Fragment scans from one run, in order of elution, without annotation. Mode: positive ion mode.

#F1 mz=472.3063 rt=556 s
104.051 (17), 132.044 (36), 134.061 (91), 135.032 (28), 135.064 (20), 153.041 (48), 160.040 (230), 161.043 (44), 178.050 (514), 179.053 (47), 192.064 (17), 196.061 (999), 197.065 (74), 198.064 (28), 299.256 (29), 354.242 (44), 372.253 (58), 373.254 (20), 412.284 (24), 413.286 (17), 454.294 (64), 472.305 (326)

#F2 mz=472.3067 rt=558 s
132.044 (72), 134.062 (93), 135.032 (26), 152.055 (17), 153.043 (46), 160.040 (356), 161.042 (50), 166.054 (17), 178.050 (540), 179.052 (63), 180.064 (17), 196.061 (999), 197.063 (102), 299.263 (39), 354.242 (62), 355.241 (21), 372.252 (50), 412.283 (27), 414.272 (18), 454.296 (56), 455.300 (17), 472.305 (330)

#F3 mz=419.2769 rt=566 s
93.069 (69), 103.092 (60), 110.110 (58), 136.933 (98), 141.001 (64), 141.091 (58), 149.130 (77), 157.097 (65), 162.953 (69), 188.100 (64), 194.103 (65), 213.131 (70), 259.157 (63), 285.191 (61), 309.138 (65), 317.236 (154), 349.230 (81), 359.256 (159), 360.097 (60), 360.262 (81), 417.262 (233), 419.277 (999)

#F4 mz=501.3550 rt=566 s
104.112 (76), 147.043 (74), 148.038 (86), 155.038 (64), 161.128 (73), 163.042 (80), 166.049 (151), 184.078 (66), 224.088 (94), 256.094 (204), 337.269 (75), 339.297 (72), 350.214 (126), 359.268 (87), 368.223 (118), 408.249 (75), 426.266 (81), 440.168 (66), 459.252 (166), 499.326 (71), 499.379 (104), 501.356 (999)

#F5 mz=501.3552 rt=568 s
115.079 (79), 122.104 (75), 125.003 (138), 134.110 (81), 148.036 (92), 165.051 (81), 166.049 (110), 224.088 (94), 271.122 (84), 333.124 (83), 337.270 (87), 345.202 (85), 350.213 (86), 368.217 (129), 369.230 (79), 404.230 (79), 445.279 (104), 459.248 (106), 460.248 (92), 498.354 (100), 499.378 (159), 501.354 (999)

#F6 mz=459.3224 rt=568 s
95.090 (96), 121.038 (169), 122.069 (89), 138.097 (90), 139.050 (516), 149.093 (119), 151.075 (100), 155.011 (143), 163.110 (90), 165.091 (263), 205.120 (123), 213.165 (91), 223.182 (103), 231.143 (132), 301.075 (89), 339.225 (91), 362.232 (140), 394.207 (89), 419.241 (92), 441.310 (89), 441.375 (94), 459.321 (999)

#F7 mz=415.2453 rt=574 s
95.091 (312), 97.103 (316), 109.098 (339), 115.034 (440), 117.072 (367), 121.066 (490), 122.065 (330), 131.090 (513), 137.058 (445), 157.104 (330), 163.115 (380), 171.124 (321), 173.128 (660), 179.118 (330), 205.242 (330), 219.118 (312), 221.067 (316), 245.203 (312), 314.221 (385), 317.245 (431), 369.263 (330), 415.248 (999)

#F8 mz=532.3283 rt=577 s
107.087 (18), 122.061 (18), 135.118 (38), 136.039 (31), 137.134 (29), 148.041 (38), 154.051 (26), 166.050 (44), 176.070 (17), 192.064 (18), 216.138 (34), 228.098 (19), 242.118 (158), 243.120 (26), 256.167 (21), 260.129 (46), 326.249 (31), 354.243 (318), 355.247 (75), 372.254 (999), 373.256 (299), 374.259 (34)

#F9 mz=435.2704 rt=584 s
114.092 (152), 123.037 (71), 125.021 (81), 131.088 (87), 155.013 (97), 160.098 (165), 173.135 (77), 182.052 (163), 195.062 (166), 209.082 (78), 245.152 (106), 265.137 (80), 271.211 (70), 306.181 (90), 317.179 (78), 319.191 (70), 333.238 (102), 347.183 (999), 348.191 (200), 373.251 (75), 415.235 (88), 417.335 (77)

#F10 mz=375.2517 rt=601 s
121.107 (100), 128.061 (117), 133.103 (181), 135.118 (106), 145.059 (105), 147.116 (172), 148.038 (137), 149.022 (131), 151.077 (139), 164.087 (103), 164.982 (100), 177.127 (100), 191.146 (106), 219.996 (100), 231.164 (105), 241.200 (103), 259.208 (119), 323.269 (108), 337.164 (103), 347.253 (123), 356.121 (117), 375.250 (999)

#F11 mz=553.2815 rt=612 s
121.089 (45), 133.091 (83), 216.990 (49), 301.145 (84), 327.237 (47), 354.238 (54), 435.217 (59), 445.175 (45), 451.208 (46), 452.240 (46), 465.210 (54), 481.248 (50), 508.254 (48), 509.259 (117), 510.257 (51), 525.289 (90), 526.294 (49), 535.273 (52), 536.274 (71), 551.265 (49), 551.354 (596), 553.280 (999)

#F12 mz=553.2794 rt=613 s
152.072 (37), 156.103 (37), 203.177 (41), 215.091 (35), 215.134 (36), 277.214 (56), 291.149 (35), 301.141 (39), 419.274 (36), 452.220 (37), 453.268 (63), 465.226 (70), 481.251 (84), 509.250 (126), 510.253 (92), 525.290 (75), 526.288 (39), 528.869 (35), 535.262 (43), 551.355 (420), 551.748 (38), 553.279 (999)

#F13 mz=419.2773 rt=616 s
121.103 (100), 127.074 (78), 136.943 (78), 147.118 (90), 150.144 (79), 150.925 (101), 159.119 (87), 161.132 (97), 171.115 (79), 176.154 (78), 177.129 (114), 228.975 (94), 236.162 (90), 249.106 (86), 261.257 (85), 270.321 (82), 358.283 (97), 359.240 (150), 361.252 (80), 417.262 (213), 417.346 (103), 419.277 (999)

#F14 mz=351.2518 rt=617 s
93.075 (129), 98.976 (164), 105.069 (114), 111.025 (127), 121.111 (117), 123.082 (107), 137.103 (122), 143.003 (114), 147.116 (111), 161.103 (109), 173.135 (117), 179.041 (109), 179.155 (114), 180.114 (127), 184.108 (141), 213.009 (107), 232.005 (114), 247.077 (116), 286.222 (114), 315.065 (112), 349.183 (152), 351.251 (999)

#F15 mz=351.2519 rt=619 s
95.084 (83), 116.986 (86), 123.084 (64), 125.105 (65), 131.094 (66), 132.999 (59), 135.114 (77), 137.131 (75), 148.094 (78), 166.122 (89), 167.118 (75), 167.138 (74), 177.162 (58), 179.145 (74), 191.179 (73), 259.122 (61), 261.251 (66), 290.069 (96), 290.262 (91), 340.226 (133), 349.177 (79), 351.249 (999)

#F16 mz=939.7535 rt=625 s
321.209 (15), 339.220 (234), 340.225 (32), 357.231 (362), 358.234 (80), 359.235 (19), 375.241 (149), 376.245 (31), 377.249 (14), 635.453 (11), 638.469 (10), 639.489 (999), 640.490 (469), 641.493 (104), 642.491 (10), 643.485 (16)

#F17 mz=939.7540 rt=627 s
321.209 (21), 339.220 (194), 340.226 (35), 345.241 (11), 357.231 (354), 358.233 (37), 359.232 (16), 375.243 (157), 376.244 (38), 637.466 (12), 639.488 (999), 640.490 (358), 641.494 (90), 642.492 (22), 643.472 (11)

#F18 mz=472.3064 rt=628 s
98.986 (35), 132.045 (41), 134.060 (74), 153.041 (58), 155.009 (52), 160.040 (276), 161.042 (27), 178.050 (405), 179.052 (70), 196.061 (999), 197.063 (86), 198.061 (26), 202.049 (28), 220.060 (76), 321.211 (45), 339.223 (63), 354.242 (49), 357.232 (46), 372.252 (112), 373.257 (42), 454.295 (75), 472.306 (289)

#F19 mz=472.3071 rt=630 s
98.985 (26), 132.046 (38), 134.060 (82), 135.032 (21), 153.044 (42), 155.011 (38), 160.040 (238), 161.042 (33), 178.050 (574), 179.052 (49), 196.061 (999), 197.063 (98), 202.048 (35), 220.061 (83), 238.070 (22), 242.115 (27), 321.208 (27), 339.223 (33), 354.244 (63), 372.253 (90), 454.295 (30), 472.308 (258)

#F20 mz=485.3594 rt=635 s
98.985 (59), 109.136 (69), 113.085 (52), 129.076 (51), 154.052 (67), 155.009 (216), 162.094 (67), 208.090 (61), 232.058 (158), 233.067 (63), 250.070 (270), 251.075 (65), 291.187 (55), 313.273 (150), 314.277 (61), 321.209 (56), 321.279 (226), 322.279 (90), 339.213 (102), 346.235 (67), 357.234 (52), 485.360 (999)

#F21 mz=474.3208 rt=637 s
116.051 (10), 132.045 (87), 134.022 (13), 134.061 (87), 135.032 (29), 135.066 (12), 152.074 (11), 153.043 (45), 160.039 (349), 161.041 (41), 165.091 (42), 178.050 (455), 179.053 (52), 196.061 (999), 197.063 (98), 198.065 (23), 202.051 (11), 220.062 (15), 354.243 (16), 372.253 (21), 454.295 (13), 472.307 (63)

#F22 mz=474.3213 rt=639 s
104.050 (14), 132.045 (61), 134.061 (84), 135.032 (24), 144.056 (16), 153.042 (43), 160.039 (360), 161.042 (31), 178.050 (455), 179.053 (50), 196.061 (999), 197.063 (92), 472.301 (20)

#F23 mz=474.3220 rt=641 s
104.050 (17), 132.045 (57), 134.060 (81), 135.032 (23), 153.042 (52), 160.039 (327), 161.042 (29), 178.050 (502), 179.053 (60), 196.061 (999), 197.064 (98), 198.067 (14)

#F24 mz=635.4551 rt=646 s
109.103 (62), 161.129 (58), 207.178 (56), 245.221 (68), 253.255 (122), 281.246 (80), 299.257 (297), 321.240 (999), 322.242 (183), 323.298 (104), 327.235 (57), 328.232 (54), 335.124 (64), 337.206 (255), 337.270 (62), 338.208 (100), 339.209 (83), 355.216 (536), 356.218 (57), 373.227 (226), 374.232 (72), 635.450 (131)

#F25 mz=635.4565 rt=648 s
109.101 (51), 125.135 (58), 179.180 (52), 281.248 (122), 287.276 (70), 299.260 (194), 321.239 (999), 322.243 (137), 323.293 (51), 327.232 (73), 335.253 (64), 337.206 (446), 337.269 (63), 338.212 (68), 339.205 (63), 340.195 (75), 341.209 (53), 355.216 (430), 356.216 (157), 373.225 (388), 633.331 (55), 635.453 (198)

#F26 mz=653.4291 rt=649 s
215.059 (235), 217.053 (103), 271.084 (265), 284.092 (136), 286.080 (102), 299.110 (106), 321.239 (542), 352.176 (213), 353.175 (497), 355.176 (291), 355.221 (134), 357.170 (185), 359.259 (140), 369.173 (138), 371.186 (999), 372.191 (324), 373.187 (383), 374.189 (140), 375.182 (206), 388.202 (104), 651.439 (107), 653.435 (175)

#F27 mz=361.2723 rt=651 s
98.977 (125), 107.088 (120), 121.100 (104), 127.056 (79), 141.122 (151), 142.134 (75), 150.106 (119), 159.118 (80), 164.091 (82), 176.119 (77), 177.129 (78), 187.134 (77), 195.024 (75), 198.125 (196), 198.165 (83), 207.128 (102), 245.230 (74), 264.089 (75), 311.736 (90), 321.240 (76), 355.216 (125), 361.270 (999)

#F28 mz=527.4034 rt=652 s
44.966 (70), 98.978 (102), 109.103 (57), 155.009 (70), 175.149 (63), 189.122 (489), 190.124 (88), 198.127 (999), 199.133 (92), 200.120 (98), 207.133 (178), 317.217 (151), 321.274 (70), 341.306 (108), 353.308 (131), 358.264 (399), 358.763 (502), 359.269 (185), 359.767 (158), 377.238 (214), 378.239 (110), 525.282 (57)

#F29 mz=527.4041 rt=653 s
98.975 (134), 123.116 (68), 155.006 (69), 177.117 (79), 189.122 (688), 190.125 (83), 198.126 (999), 199.132 (86), 201.224 (80), 207.137 (85), 249.181 (67), 321.272 (69), 327.194 (80), 349.270 (97), 353.316 (75), 354.302 (93), 358.262 (882), 358.765 (314), 359.262 (192), 359.775 (94), 360.271 (91), 377.235 (355)

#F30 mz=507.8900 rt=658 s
133.104 (219), 142.027 (276), 147.116 (352), 149.134 (197), 151.079 (176), 161.133 (160), 177.117 (199), 189.122 (420), 198.126 (434), 209.084 (176), 215.176 (169), 262.147 (228), 321.232 (263), 337.209 (308), 338.209 (187), 339.286 (219), 355.216 (999), 358.261 (228), 358.760 (496), 369.349 (500), 373.225 (304), 377.237 (171)

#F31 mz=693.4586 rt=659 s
203.015 (290), 273.086 (325), 289.092 (296), 321.240 (538), 350.155 (317), 353.177 (363), 353.268 (338), 358.265 (999), 358.761 (582), 361.266 (428), 370.182 (352), 371.185 (859), 372.191 (651), 373.188 (774), 374.188 (488), 375.187 (298), 377.268 (476), 388.192 (457), 393.203 (388), 395.208 (473), 399.249 (423), 412.189 (311)

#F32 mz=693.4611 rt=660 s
198.124 (284), 207.140 (271), 299.123 (235), 321.237 (299), 343.218 (333), 355.179 (300), 355.216 (223), 358.263 (999), 358.766 (253), 362.272 (261), 367.246 (328), 370.176 (396), 371.190 (509), 372.191 (490), 373.188 (223), 374.195 (407), 375.187 (250), 376.189 (273), 377.261 (304), 393.213 (469), 394.204 (233), 395.206 (423)

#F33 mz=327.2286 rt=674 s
104.069 (68), 107.085 (60), 123.121 (81), 145.064 (75), 151.116 (62), 158.996 (60), 163.113 (69), 167.035 (61), 168.113 (60), 169.099 (57), 174.990 (61), 185.081 (67), 193.059 (58), 213.011 (58), 223.102 (74), 232.144 (58), 251.099 (63), 261.913 (60), 267.166 (58), 303.178 (115), 325.215 (151), 327.229 (999)

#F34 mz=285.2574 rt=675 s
91.057 (736), 95.088 (635), 109.075 (566), 119.085 (860), 121.109 (914), 131.083 (767), 135.118 (782), 145.103 (999), 147.115 (728), 148.130 (542), 149.082 (628), 159.116 (875), 163.145 (751), 173.130 (581), 177.125 (712), 189.166 (628), 191.138 (999), 197.140 (542), 201.053 (883), 203.185 (542), 223.124 (689), 231.129 (597)

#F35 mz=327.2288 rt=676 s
134.106 (79), 145.065 (82), 159.126 (89), 160.987 (95), 172.933 (74), 173.098 (73), 174.992 (89), 176.069 (76), 186.028 (76), 186.101 (73), 193.048 (94), 226.039 (73), 230.016 (79), 247.089 (97), 263.037 (79), 267.159 (116), 285.171 (154), 286.188 (73), 290.255 (78), 291.160 (77), 325.211 (86), 327.229 (999)

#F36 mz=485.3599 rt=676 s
103.076 (57), 113.053 (57), 148.997 (58), 151.096 (71), 160.045 (62), 163.113 (62), 165.095 (56), 167.097 (59), 169.027 (57), 171.127 (61), 179.056 (61), 191.072 (56), 198.128 (55), 208.096 (70), 215.181 (56), 232.061 (55), 257.221 (58), 267.963 (56), 310.187 (57), 482.405 (59), 483.217 (62), 485.361 (999)

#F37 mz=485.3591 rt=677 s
107.083 (124), 156.075 (124), 160.044 (129), 165.098 (139), 208.099 (193), 225.188 (144), 229.050 (148), 233.150 (126), 296.259 (120), 300.265 (129), 327.232 (139), 328.224 (144), 330.976 (118), 346.246 (126), 386.279 (140), 393.195 (120), 408.248 (124), 432.817 (131), 443.342 (151), 481.348 (122), 482.371 (153), 485.360 (999)

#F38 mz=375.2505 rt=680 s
93.067 (65), 108.957 (70), 113.059 (107), 114.066 (59), 125.024 (136), 131.088 (62), 135.116 (58), 136.041 (70), 150.988 (60), 197.008 (61), 198.120 (63), 207.104 (59), 209.098 (59), 210.140 (63), 211.089 (66), 258.054 (61), 259.086 (60), 267.095 (62), 275.205 (71), 281.146 (60), 293.241 (172), 375.249 (999)

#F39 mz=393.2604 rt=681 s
93.069 (161), 107.091 (165), 116.973 (172), 135.074 (177), 140.996 (195), 149.092 (191), 159.119 (165), 177.098 (158), 189.164 (168), 191.188 (163), 201.162 (232), 249.928 (170), 255.121 (165), 267.161 (301), 268.177 (179), 303.120 (181), 303.186 (207), 314.102 (168), 319.263 (170), 361.263 (158), 382.143 (163), 393.260 (999)

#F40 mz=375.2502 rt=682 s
91.061 (66), 94.878 (61), 95.049 (99), 95.084 (62), 103.055 (68), 113.060 (101), 116.061 (55), 121.099 (67), 125.023 (70), 127.024 (62), 157.009 (64), 161.129 (60), 164.958 (56), 173.095 (95), 186.065 (56), 209.113 (54), 228.980 (61), 239.115 (61), 274.194 (58), 293.245 (141), 329.148 (55), 375.248 (999)

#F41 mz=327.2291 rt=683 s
95.086 (202), 109.103 (90), 121.102 (166), 124.031 (90), 125.098 (93), 131.000 (105), 135.115 (124), 136.065 (90), 147.120 (100), 153.128 (94), 169.022 (94), 207.140 (100), 216.062 (149), 235.044 (94), 262.147 (102), 267.176 (90), 277.118 (93), 281.153 (97), 311.999 (93), 325.211 (96), 325.298 (94), 327.227 (999)

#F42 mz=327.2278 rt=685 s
95.088 (172), 98.104 (89), 98.966 (96), 105.040 (93), 105.075 (118), 107.087 (284), 115.059 (96), 121.099 (144), 123.119 (106), 131.007 (103), 135.037 (87), 135.112 (141), 149.133 (89), 163.145 (96), 216.185 (93), 221.126 (89), 262.911 (115), 267.085 (86), 285.170 (121), 309.217 (124), 325.217 (97), 327.230 (999)

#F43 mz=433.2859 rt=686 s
110.991 (142), 113.000 (142), 136.041 (257), 145.073 (146), 151.077 (201), 152.923 (187), 163.105 (140), 169.029 (206), 169.053 (158), 177.038 (166), 189.087 (136), 191.061 (146), 201.125 (329), 202.138 (144), 209.993 (150), 219.221 (150), 294.175 (150), 296.160 (138), 302.145 (191), 310.078 (138), 322.218 (144), 433.290 (999)

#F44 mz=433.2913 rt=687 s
113.003 (142), 125.023 (74), 144.077 (71), 151.076 (184), 152.079 (122), 154.939 (96), 159.134 (71), 169.030 (75), 176.985 (72), 187.100 (76), 191.112 (87), 201.123 (189), 203.112 (74), 203.146 (80), 215.063 (99), 226.027 (72), 302.156 (74), 309.130 (73), 373.266 (104), 401.273 (71), 431.311 (82), 433.293 (999)

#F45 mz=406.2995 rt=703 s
89.095 (193), 95.086 (227), 105.073 (347), 121.099 (230), 140.995 (204), 151.076 (179), 161.133 (241), 165.022 (177), 169.026 (161), 177.186 (175), 180.028 (168), 183.045 (223), 183.892 (200), 185.015 (163), 187.029 (255), 204.025 (232), 205.028 (207), 230.022 (165), 232.067 (179), 252.139 (182), 403.977 (161), 406.303 (999)

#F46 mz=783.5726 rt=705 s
125.021 (24), 401.266 (999), 402.269 (347), 403.270 (59), 405.297 (343), 406.301 (59)

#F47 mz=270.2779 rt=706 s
99.115 (122), 100.890 (120), 107.089 (110), 108.060 (112), 115.972 (110), 118.085 (147), 130.083 (140), 139.112 (117), 147.079 (125), 153.116 (146), 155.085 (152), 159.008 (166), 159.116 (117), 161.007 (134), 171.064 (110), 176.119 (122), 199.865 (117), 201.166 (156), 203.143 (176), 215.149 (124), 254.255 (117), 270.279 (999)

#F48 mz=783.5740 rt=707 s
125.022 (24), 299.234 (13), 401.266 (999), 402.269 (387), 403.273 (56), 405.298 (318), 406.300 (75)

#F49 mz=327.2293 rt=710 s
124.084 (131), 126.043 (100), 135.116 (102), 147.117 (175), 149.135 (163), 153.025 (105), 155.011 (135), 157.101 (153), 161.050 (115), 163.867 (115), 165.116 (122), 171.090 (107), 181.164 (135), 183.111 (124), 186.090 (113), 190.133 (115), 233.891 (107), 275.179 (116), 283.049 (105), 287.235 (105), 299.195 (109), 327.228 (999)

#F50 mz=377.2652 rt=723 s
107.087 (270), 111.115 (207), 113.059 (152), 121.100 (243), 125.098 (150), 128.990 (168), 136.040 (233), 137.044 (197), 140.988 (251), 158.995 (211), 173.008 (146), 198.008 (166), 203.181 (292), 207.067 (219), 211.025 (164), 257.225 (160), 266.251 (251), 269.037 (154), 277.088 (160), 299.229 (152), 334.161 (158), 377.266 (999)

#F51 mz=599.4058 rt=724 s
123.117 (254), 183.036 (279), 195.029 (242), 201.015 (243), 219.107 (301), 227.019 (252), 241.038 (263), 283.045 (236), 285.254 (310), 303.268 (528), 304.268 (260), 321.278 (999), 321.321 (249), 322.283 (376), 335.192 (249), 337.197 (326), 351.200 (268), 374.205 (294), 395.212 (245), 409.769 (291), 437.217 (681), 438.225 (421)

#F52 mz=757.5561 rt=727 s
125.022 (30), 377.266 (878), 378.269 (179), 379.272 (37), 403.282 (999), 404.284 (243), 405.287 (43)

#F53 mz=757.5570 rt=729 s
125.021 (30), 377.266 (935), 378.269 (201), 379.271 (33), 403.281 (999), 404.284 (259), 405.289 (54)

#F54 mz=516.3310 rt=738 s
104.049 (54), 116.051 (44), 132.044 (103), 133.047 (32), 134.060 (368), 135.061 (71), 144.056 (91), 152.119 (29), 160.040 (999), 160.074 (72), 161.042 (176), 163.150 (33), 178.050 (595), 179.054 (80), 196.060 (151), 197.061 (52), 220.056 (27), 238.071 (711), 239.072 (84), 240.076 (30), 374.266 (46), 516.332 (32)

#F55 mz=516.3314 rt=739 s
104.051 (104), 116.049 (39), 127.118 (32), 132.043 (167), 133.048 (46), 134.061 (355), 135.065 (60), 144.056 (49), 160.039 (999), 160.073 (69), 161.043 (108), 165.089 (43), 176.069 (57), 178.050 (574), 179.053 (70), 196.060 (216), 238.071 (659), 239.072 (112), 381.290 (30), 414.296 (36), 438.302 (37), 516.336 (32)

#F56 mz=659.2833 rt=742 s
119.083 (116), 126.025 (83), 157.134 (87), 205.239 (85), 253.131 (84), 267.166 (85), 279.223 (87), 281.179 (93), 301.138 (197), 302.238 (90), 329.209 (85), 335.250 (126), 348.305 (88), 353.208 (85), 381.292 (108), 382.298 (113), 411.668 (84), 450.988 (89), 623.410 (88), 656.498 (118), 657.402 (90), 659.286 (999)

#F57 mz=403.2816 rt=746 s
105.071 (31), 108.054 (37), 109.065 (83), 113.060 (103), 120.079 (48), 125.020 (66), 133.100 (37), 135.115 (30), 137.060 (572), 138.063 (70), 145.103 (43), 149.098 (30), 154.048 (34), 163.077 (113), 166.085 (37), 177.091 (92), 180.981 (32), 191.107 (113), 194.997 (33), 221.152 (37), 321.276 (32), 403.282 (999)

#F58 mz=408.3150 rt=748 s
113.000 (486), 139.023 (298), 142.093 (364), 149.048 (329), 149.096 (740), 153.043 (408), 157.076 (250), 160.075 (311), 161.088 (245), 169.031 (491), 175.146 (280), 234.113 (263), 240.081 (416), 286.043 (316), 325.172 (250), 328.975 (263), 360.318 (495), 370.289 (390), 392.287 (355), 394.270 (364), 406.241 (259), 408.310 (999)

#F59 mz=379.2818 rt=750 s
95.085 (106), 113.060 (160), 117.072 (68), 121.104 (62), 125.020 (98), 133.099 (54), 136.060 (58), 142.032 (55), 156.989 (61), 167.010 (79), 170.994 (85), 172.985 (56), 189.008 (61), 193.055 (68), 221.176 (61), 225.012 (61), 253.090 (55), 253.906 (62), 263.036 (58), 297.289 (59), 335.300 (62), 379.280 (999)

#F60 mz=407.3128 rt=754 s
93.905 (104), 108.044 (191), 111.113 (93), 113.002 (257), 136.040 (280), 145.097 (123), 155.006 (126), 165.017 (137), 169.022 (130), 251.083 (97), 259.095 (97), 271.239 (124), 285.264 (139), 339.217 (130), 340.222 (111), 360.323 (287), 370.277 (149), 372.390 (111), 375.123 (105), 388.284 (110), 405.296 (524), 407.312 (999)

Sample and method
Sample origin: Homo sapiens
Acquired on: maXis
Study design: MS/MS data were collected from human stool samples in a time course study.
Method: maXis instrument, MS/MS
Material: stool
Title: Human Stool Study from Human Stool
